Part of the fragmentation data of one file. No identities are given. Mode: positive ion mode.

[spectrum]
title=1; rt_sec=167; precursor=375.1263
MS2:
375.1263;100

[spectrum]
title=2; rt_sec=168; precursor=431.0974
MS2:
431.0972;100

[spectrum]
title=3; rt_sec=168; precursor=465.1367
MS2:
465.1367;100

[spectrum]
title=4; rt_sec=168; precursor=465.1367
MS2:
198.7977;1
435.1250;6
447.1256;8
465.1369;100

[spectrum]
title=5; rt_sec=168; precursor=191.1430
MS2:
191.1430;100

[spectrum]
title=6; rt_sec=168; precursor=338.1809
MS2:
338.1810;100

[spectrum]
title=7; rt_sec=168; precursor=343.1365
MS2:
343.1364;100

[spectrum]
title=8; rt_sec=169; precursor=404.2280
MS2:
404.2278;100

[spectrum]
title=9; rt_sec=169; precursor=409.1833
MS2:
409.1831;100

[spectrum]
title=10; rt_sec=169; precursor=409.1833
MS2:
126.8511;1
231.0997;2
234.1335;1
319.8307;1
331.0930;3
378.7878;1
409.1833;100

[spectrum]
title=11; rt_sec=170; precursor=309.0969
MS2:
309.0969;100

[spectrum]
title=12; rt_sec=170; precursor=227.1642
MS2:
227.1643;100

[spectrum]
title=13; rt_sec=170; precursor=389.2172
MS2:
389.2173;100

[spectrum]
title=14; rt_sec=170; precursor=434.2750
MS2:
434.2751;100

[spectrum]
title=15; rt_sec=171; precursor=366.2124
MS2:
366.2126;100

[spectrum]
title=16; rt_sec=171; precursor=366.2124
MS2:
72.9375;100
147.8519;45
169.1230;59
200.9412;58

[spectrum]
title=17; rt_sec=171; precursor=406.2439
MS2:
406.2440;100

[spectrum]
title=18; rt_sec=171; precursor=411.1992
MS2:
411.1993;100

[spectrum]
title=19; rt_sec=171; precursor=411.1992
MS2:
249.1466;1
411.1994;100

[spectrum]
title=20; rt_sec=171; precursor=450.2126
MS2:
450.2125;100

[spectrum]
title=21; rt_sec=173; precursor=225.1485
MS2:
225.1484;100

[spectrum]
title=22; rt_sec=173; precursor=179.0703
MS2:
179.0703;100

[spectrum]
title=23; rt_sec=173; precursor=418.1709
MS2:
418.1711;100

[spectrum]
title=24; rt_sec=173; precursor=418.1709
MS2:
68.0810;91
97.8707;78
105.0575;81
141.0387;100
159.1073;92
353.8821;83
377.3814;90

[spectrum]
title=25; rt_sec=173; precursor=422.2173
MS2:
422.2176;100

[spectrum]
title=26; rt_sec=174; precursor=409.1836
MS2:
409.1834;100

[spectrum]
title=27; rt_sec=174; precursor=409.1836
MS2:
54.9980;1
64.8588;1
65.1432;1
72.4439;5
96.8374;6
129.4134;1
165.6682;1
227.5120;1
372.4868;1
409.1833;100

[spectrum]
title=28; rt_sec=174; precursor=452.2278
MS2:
452.2279;100

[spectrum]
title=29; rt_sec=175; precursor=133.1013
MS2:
133.1014;100

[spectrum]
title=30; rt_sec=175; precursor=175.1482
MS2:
175.1483;100

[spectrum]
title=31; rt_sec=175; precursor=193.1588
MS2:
193.1589;100

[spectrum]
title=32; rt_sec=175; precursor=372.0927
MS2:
372.0927;100

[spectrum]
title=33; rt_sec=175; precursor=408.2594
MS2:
408.2594;100

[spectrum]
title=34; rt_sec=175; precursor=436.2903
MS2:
436.2906;100

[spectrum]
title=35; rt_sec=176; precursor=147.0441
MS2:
145.0494;6
147.0441;100

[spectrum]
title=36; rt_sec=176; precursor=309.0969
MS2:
309.0970;100

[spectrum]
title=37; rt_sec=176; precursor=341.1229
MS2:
341.1234;100

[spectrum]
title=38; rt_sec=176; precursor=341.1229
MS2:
73.0475;59
91.0580;87
147.0446;92
171.9488;47
177.8329;48
184.8804;48
268.9783;79
285.0094;100

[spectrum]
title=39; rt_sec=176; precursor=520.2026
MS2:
519.1981;14
520.2027;100

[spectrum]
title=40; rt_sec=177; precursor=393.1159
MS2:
393.1159;100

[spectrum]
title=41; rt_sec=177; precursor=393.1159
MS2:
67.8965;4
92.1053;4
140.9141;3
273.8574;4
309.2531;4
311.3633;3
393.1148;100

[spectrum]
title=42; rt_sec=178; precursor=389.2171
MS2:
389.2172;100

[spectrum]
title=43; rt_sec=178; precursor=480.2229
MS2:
480.2229;100

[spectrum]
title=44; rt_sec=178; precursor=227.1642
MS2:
227.1642;100

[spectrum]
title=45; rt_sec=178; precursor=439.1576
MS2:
435.1626;8
439.1577;100

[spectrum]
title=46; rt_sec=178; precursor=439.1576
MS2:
51.5597;3
57.5755;4
60.5097;4
74.2081;3
93.8623;4
95.2609;3
96.8337;6
177.7720;4
303.0783;4
439.1579;100

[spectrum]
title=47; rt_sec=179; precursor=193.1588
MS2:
193.1588;100

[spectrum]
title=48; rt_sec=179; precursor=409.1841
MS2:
408.1862;3
409.1835;100

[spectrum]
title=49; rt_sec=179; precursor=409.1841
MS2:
57.9508;1
120.9814;1
199.1913;1
272.9233;1
273.3182;1
299.3170;1
409.1838;100

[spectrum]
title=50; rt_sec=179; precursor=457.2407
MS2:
457.2409;100

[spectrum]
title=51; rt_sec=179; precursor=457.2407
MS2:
56.9861;11
58.8940;10
92.9460;10
181.1663;11
250.8622;11
457.2427;100

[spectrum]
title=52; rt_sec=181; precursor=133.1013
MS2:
133.1013;100

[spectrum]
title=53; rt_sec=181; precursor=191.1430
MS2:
191.1430;100

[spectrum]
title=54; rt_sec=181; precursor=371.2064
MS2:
371.2065;100

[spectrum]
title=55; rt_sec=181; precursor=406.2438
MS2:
406.2439;100

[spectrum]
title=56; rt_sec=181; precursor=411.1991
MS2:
411.1990;100

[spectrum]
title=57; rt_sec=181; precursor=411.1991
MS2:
411.0857;1
411.1992;100
411.3121;1

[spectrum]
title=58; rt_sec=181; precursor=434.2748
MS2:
434.2748;100

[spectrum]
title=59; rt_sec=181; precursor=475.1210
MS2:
475.1211;100

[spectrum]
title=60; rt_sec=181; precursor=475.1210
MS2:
73.9185;2
86.8948;1
90.9079;1
127.1188;1
163.1034;1
475.1219;100

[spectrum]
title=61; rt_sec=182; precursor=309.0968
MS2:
309.0968;100

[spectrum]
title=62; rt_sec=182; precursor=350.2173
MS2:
350.2173;100

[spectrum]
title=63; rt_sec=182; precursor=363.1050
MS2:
363.1049;100

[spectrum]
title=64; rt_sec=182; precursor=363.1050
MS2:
72.9282;1
363.1051;100

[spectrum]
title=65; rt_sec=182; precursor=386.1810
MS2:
385.1844;5
386.1809;100

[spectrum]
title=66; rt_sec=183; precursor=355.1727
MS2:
355.1727;100

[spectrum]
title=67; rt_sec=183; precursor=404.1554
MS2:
404.1552;100

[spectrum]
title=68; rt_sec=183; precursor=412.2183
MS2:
412.2179;100

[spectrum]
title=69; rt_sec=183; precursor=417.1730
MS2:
417.1729;100

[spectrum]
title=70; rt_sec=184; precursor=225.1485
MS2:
225.1486;100

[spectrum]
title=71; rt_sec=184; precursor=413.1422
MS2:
413.1422;100

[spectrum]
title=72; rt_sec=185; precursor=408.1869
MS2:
408.1870;100

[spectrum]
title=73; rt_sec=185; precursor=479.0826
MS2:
479.0832;100

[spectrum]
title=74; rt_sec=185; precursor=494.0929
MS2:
494.0930;100

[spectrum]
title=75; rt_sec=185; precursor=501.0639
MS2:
501.0641;100

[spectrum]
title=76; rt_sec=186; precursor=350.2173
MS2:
350.2172;100

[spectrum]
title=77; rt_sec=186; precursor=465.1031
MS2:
465.1030;100

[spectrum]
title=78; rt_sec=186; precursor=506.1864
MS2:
506.1865;100

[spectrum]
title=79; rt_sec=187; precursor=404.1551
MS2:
404.1549;100

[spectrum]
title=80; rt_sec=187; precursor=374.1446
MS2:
374.1447;100

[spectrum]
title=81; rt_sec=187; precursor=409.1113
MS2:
409.1110;100

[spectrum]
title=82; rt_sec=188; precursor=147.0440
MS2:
145.0490;3
147.0440;100

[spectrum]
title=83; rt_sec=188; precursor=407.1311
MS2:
407.1313;100

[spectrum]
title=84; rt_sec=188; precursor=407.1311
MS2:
135.0805;2
199.1126;1
215.1071;2
227.1067;1
233.1171;2
245.1167;1
385.4039;1
407.1313;100

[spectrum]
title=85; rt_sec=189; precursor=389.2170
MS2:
389.2169;100

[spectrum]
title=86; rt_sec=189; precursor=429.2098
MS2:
429.2095;100

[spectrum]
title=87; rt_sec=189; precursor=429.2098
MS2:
51.0086;2
147.0446;6
154.0812;2
411.1979;5
429.2094;100

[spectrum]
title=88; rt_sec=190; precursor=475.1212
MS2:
475.1213;100

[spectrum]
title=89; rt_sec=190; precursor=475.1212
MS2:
97.9275;2
335.9416;2
375.8180;3
475.1211;100

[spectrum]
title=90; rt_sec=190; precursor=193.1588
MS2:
193.1588;100

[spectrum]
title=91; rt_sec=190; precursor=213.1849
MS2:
213.1849;100

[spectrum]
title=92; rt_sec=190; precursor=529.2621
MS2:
529.2621;100

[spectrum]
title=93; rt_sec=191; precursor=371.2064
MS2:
371.2065;100

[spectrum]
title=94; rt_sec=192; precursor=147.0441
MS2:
145.0496;1
147.0441;100

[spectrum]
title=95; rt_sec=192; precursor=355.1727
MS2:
354.1771;8
355.1727;100

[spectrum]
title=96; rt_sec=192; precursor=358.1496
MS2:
358.1496;100

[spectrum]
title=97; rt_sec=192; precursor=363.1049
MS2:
363.1049;100

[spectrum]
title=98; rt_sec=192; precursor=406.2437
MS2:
406.2438;100

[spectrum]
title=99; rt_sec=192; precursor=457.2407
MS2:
457.2407;100

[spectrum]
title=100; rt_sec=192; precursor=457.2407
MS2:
56.0365;1
61.9864;1
107.8883;1
112.8716;1
203.0521;1
211.1254;1
273.0958;3
279.1941;1
457.2422;100
